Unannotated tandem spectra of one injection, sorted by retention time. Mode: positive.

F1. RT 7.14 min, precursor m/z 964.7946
(413.265,174) (574.515,999) (964.790,644)

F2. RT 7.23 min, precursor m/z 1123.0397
(486.359,125) (571.426,645) (574.489,117) (574.514,120) (574.541,158) (575.526,331) (576.518,226) (847.250,128) (847.273,617) (1123.026,999)

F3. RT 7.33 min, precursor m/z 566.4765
(57.072,57) (167.108,43) (177.089,29) (195.100,271) (213.107,38) (447.381,67) (465.394,999) (505.462,86) (549.450,516) (566.478,957)

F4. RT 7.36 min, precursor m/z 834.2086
(267.000,20) (281.048,40) (297.081,27) (341.018,42) (355.070,200) (371.100,244) (429.087,90) (445.118,111) (774.465,29) (834.219,999)

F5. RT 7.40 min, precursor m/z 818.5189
(432.217,12) (445.205,44) (488.235,15) (715.462,155) (758.501,999) (776.514,13) (818.526,420)

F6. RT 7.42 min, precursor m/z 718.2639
(184.072,999) (185.071,205) (579.520,239) (579.552,177) (611.254,146)

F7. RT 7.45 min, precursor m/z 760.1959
(281.048,95) (579.519,908) (579.540,999) (579.557,136)

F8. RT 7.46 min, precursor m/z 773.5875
(184.073,109) (492.350,20) (579.537,37) (601.518,62) (725.504,101) (762.594,999) (763.580,15) (763.608,32) (773.588,140)

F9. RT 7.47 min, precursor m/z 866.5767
(146.981,10) (579.527,28) (588.540,46) (601.521,56) (725.505,113) (755.261,8) (784.582,737) (806.495,13) (866.584,999)

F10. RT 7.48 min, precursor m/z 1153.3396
(725.500,19) (762.588,17) (763.621,21) (784.583,223) (785.566,47) (785.589,121) (786.588,39) (800.548,23) (1149.652,20) (1153.342,999)

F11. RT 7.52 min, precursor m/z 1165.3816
(601.521,27) (725.510,89) (784.580,999) (785.582,20) (1161.653,11) (1165.380,859)

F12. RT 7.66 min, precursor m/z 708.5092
(383.142,7) (439.201,25) (495.264,131) (551.325,150) (607.388,277) (663.452,585) (708.509,999)

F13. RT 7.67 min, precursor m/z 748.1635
(86.070,358) (670.093,999)

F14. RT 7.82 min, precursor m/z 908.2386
(267.001,15) (281.049,35) (297.081,21) (341.017,43) (355.069,140) (371.101,175) (429.089,80) (445.119,132) (519.136,17) (908.239,999)

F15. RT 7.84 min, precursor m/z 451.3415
(59.061,248) (60.066,195) (173.078,217) (301.141,150) (301.164,112) (356.928,81) (373.952,167) (391.021,170) (400.792,144) (451.347,999)

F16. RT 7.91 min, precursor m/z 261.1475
(98.975,375) (98.980,999) (140.003,462) (159.038,370) (160.037,556) (201.024,831)

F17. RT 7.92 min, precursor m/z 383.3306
(81.068,28) (133.100,8) (301.140,665) (383.330,999)

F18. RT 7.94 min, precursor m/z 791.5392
(87.057,101) (128.113,82) (129.100,335) (129.142,33) (184.070,508) (185.082,20) (685.424,152) (731.443,39) (761.517,120) (791.530,999)

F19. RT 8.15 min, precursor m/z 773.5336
(111.093,217) (195.009,8) (301.145,10) (413.267,37) (495.271,13) (503.155,17) (715.481,20) (737.469,10) (773.536,999)

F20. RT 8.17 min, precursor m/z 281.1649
(121.028,33) (122.034,44) (123.035,21) (149.023,511) (150.026,796) (151.027,999) (205.085,63) (206.088,92) (207.090,237) (281.163,312)

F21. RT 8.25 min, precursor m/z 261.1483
(98.975,999) (99.977,230) (99.981,177) (140.004,293) (141.039,168) (159.043,179) (160.041,239) (201.034,151) (201.064,703) (220.049,210)

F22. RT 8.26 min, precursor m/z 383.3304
(301.140,999) (322.979,14) (327.077,22) (383.333,940)

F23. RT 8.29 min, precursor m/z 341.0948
(118.950,37) (181.082,36) (215.025,82) (220.978,100) (229.052,34) (265.059,51) (280.982,34) (304.899,35) (324.185,49) (341.092,999)

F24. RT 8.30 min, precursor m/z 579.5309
(300.185,10) (301.140,999) (579.534,319)

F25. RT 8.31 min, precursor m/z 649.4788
(371.314,20) (649.481,999)

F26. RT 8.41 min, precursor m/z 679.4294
(343.049,12) (399.125,13) (455.180,85) (511.241,716) (567.305,377) (581.543,28) (623.369,347) (662.456,27) (663.456,46) (679.434,999)

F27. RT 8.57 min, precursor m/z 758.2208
(147.065,12) (207.033,9) (221.084,24) (281.050,114) (341.017,51) (355.069,38) (415.036,37) (429.088,66) (503.105,102) (758.220,999)

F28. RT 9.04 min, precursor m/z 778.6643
(221.047,159) (461.296,63) (473.327,227) (489.329,56) (491.339,51) (725.615,64) (731.584,48) (743.619,969) (761.629,145) (778.659,999)

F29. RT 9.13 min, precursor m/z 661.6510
(301.140,26) (346.335,68) (360.350,58) (626.611,999) (644.625,23) (661.646,155)

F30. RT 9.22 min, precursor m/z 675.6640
(360.352,241) (640.628,999) (658.638,32) (675.665,126)

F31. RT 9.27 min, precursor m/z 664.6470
(439.204,10) (440.207,21) (495.261,28) (496.267,85) (551.330,21) (552.331,84) (607.389,18) (608.395,117) (629.528,7) (664.646,999)

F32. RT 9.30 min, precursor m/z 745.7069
(88.078,382) (88.113,999) (353.220,146) (431.282,84) (641.625,58) (663.662,104) (680.626,218) (685.426,317) (685.471,45) (727.599,175)

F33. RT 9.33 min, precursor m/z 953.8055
(149.022,111) (205.092,68) (279.157,440) (360.352,91) (640.625,999) (675.674,529) (675.718,92) (846.530,74) (893.545,113) (893.587,79)

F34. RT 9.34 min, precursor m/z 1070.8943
(413.264,620) (663.441,13) (663.474,16) (680.476,8) (680.621,721) (1070.896,999)

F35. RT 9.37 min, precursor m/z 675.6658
(360.351,148) (640.629,999) (658.641,26) (675.665,135)

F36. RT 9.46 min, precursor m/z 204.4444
(85.945,121) (103.956,192) (123.079,272) (127.958,521) (149.022,288) (169.086,576) (169.968,999) (186.996,498) (187.096,384) (187.139,123)

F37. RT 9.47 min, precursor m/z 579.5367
(301.140,999) (579.531,208)

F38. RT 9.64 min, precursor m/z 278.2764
(98.977,396) (104.996,91) (121.028,59) (149.023,999) (158.012,643) (205.085,274) (218.030,125) (218.065,100) (218.076,77) (261.246,112)

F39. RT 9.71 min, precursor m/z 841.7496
(281.052,85) (355.069,137) (371.100,164) (372.106,62) (429.088,90) (445.118,78) (764.504,192) (781.467,53) (794.552,125) (841.745,999)

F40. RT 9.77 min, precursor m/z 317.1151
(98.976,9) (128.955,11) (256.964,145) (257.072,18) (298.885,13) (299.156,7) (299.221,7) (317.115,999)

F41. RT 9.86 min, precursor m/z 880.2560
(281.052,107) (341.011,111) (355.071,214) (356.069,127) (357.069,73) (371.104,212) (372.102,107) (373.103,81) (429.089,89) (880.253,999)

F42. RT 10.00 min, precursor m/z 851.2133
(546.764,132) (547.766,149) (548.768,110) (549.782,58) (610.880,106) (611.883,97) (612.885,56) (815.652,46) (816.659,37) (851.221,999)

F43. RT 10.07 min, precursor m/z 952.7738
(281.051,63) (341.018,57) (355.072,181) (356.070,45) (371.100,168) (372.098,43) (429.089,88) (445.118,100) (845.540,129) (952.770,999)

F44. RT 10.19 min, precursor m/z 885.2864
(579.822,18) (580.824,316) (581.833,160) (582.838,14) (611.879,11) (612.883,155) (613.891,78) (614.891,6) (885.286,999)

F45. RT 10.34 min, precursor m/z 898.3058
(592.838,21) (593.840,113) (594.846,132) (595.850,103) (596.856,70) (597.864,26) (609.864,71) (610.872,64) (611.874,38) (898.293,999)

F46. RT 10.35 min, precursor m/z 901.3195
(595.850,20) (596.857,309) (597.861,174) (598.863,13) (611.882,11) (612.885,174) (613.888,98) (614.902,5) (901.317,999)

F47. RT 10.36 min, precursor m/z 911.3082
(605.839,7) (606.846,122) (607.848,144) (608.855,100) (609.863,65) (610.869,89) (611.879,70) (612.880,35) (613.883,15) (911.303,999)

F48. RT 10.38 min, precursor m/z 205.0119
(65.042,24) (121.028,76) (122.941,33) (127.955,33) (149.024,999) (163.968,110) (169.966,64) (170.966,25) (186.995,44) (205.014,104)

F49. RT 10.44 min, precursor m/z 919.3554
(611.918,15) (612.887,111) (613.890,584) (614.894,731) (615.903,161) (616.896,11) (916.420,35) (919.353,999)

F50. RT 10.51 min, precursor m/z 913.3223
(607.855,20) (608.858,195) (609.865,226) (610.870,194) (611.875,122) (612.882,82) (613.891,28) (614.896,6) (913.318,999)

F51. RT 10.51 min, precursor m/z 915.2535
(609.863,77) (610.870,899) (611.878,999) (612.882,606) (613.888,242) (614.893,28) (912.402,30)

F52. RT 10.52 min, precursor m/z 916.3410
(610.874,41) (611.877,401) (612.884,356) (613.889,191) (614.894,17) (916.335,999)

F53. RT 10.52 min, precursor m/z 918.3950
(611.884,11) (612.885,151) (613.889,999) (614.895,163) (615.903,12) (915.417,17)

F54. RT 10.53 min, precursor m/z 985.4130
(88.111,115) (925.265,52) (985.424,999)

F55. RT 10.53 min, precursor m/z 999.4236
(102.126,17) (917.222,209) (917.260,150) (917.293,60) (917.327,60) (939.305,60) (999.413,999)

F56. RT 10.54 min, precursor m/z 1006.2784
(652.857,12) (888.424,14) (921.283,361) (921.317,171) (923.313,29) (924.291,300) (924.337,183) (924.372,95) (962.299,44) (1006.283,999)

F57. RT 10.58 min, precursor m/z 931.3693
(610.872,52) (611.878,61) (612.885,40) (613.888,14) (625.889,13) (626.901,128) (627.906,120) (628.915,70) (629.916,26) (931.357,999)

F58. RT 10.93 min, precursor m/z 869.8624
(579.532,128) (580.537,569) (581.541,999) (582.544,784)

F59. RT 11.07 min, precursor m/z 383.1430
(104.993,12) (300.194,11) (301.141,999) (383.147,107)

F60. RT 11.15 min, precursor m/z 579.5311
(301.141,999) (579.534,245)

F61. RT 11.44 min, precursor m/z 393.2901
(71.087,57) (149.022,975) (150.026,838) (151.028,493) (167.033,135) (168.038,166) (169.043,71) (280.165,92) (281.167,111) (393.292,999)

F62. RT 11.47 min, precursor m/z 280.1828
(93.034,11) (121.028,38) (122.032,34) (149.023,993) (150.026,999) (205.085,70) (206.089,197)

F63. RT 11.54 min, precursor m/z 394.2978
(116.143,999) (149.022,164) (150.027,250) (151.028,285) (152.031,102) (168.038,37) (169.038,40) (170.042,37) (377.321,55) (394.295,604)

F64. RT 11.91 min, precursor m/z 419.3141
(71.088,143) (127.148,117) (149.021,596) (257.002,147) (275.165,195) (301.141,115) (340.941,170) (358.965,103) (400.920,149) (419.310,999)

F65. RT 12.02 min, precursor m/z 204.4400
(103.955,143) (123.081,199) (127.956,562) (149.023,252) (151.074,117) (162.969,73) (169.087,343) (169.967,999) (186.993,694) (187.098,203)

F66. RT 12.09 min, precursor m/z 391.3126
(57.073,17) (71.087,29) (113.133,27) (121.029,16) (149.023,999) (167.034,144) (261.149,27) (279.158,100)

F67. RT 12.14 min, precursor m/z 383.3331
(301.141,999) (383.330,500)

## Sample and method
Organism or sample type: Mus musculus
Strain: C57BL/6
Material: lipid standards
Run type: standard
Data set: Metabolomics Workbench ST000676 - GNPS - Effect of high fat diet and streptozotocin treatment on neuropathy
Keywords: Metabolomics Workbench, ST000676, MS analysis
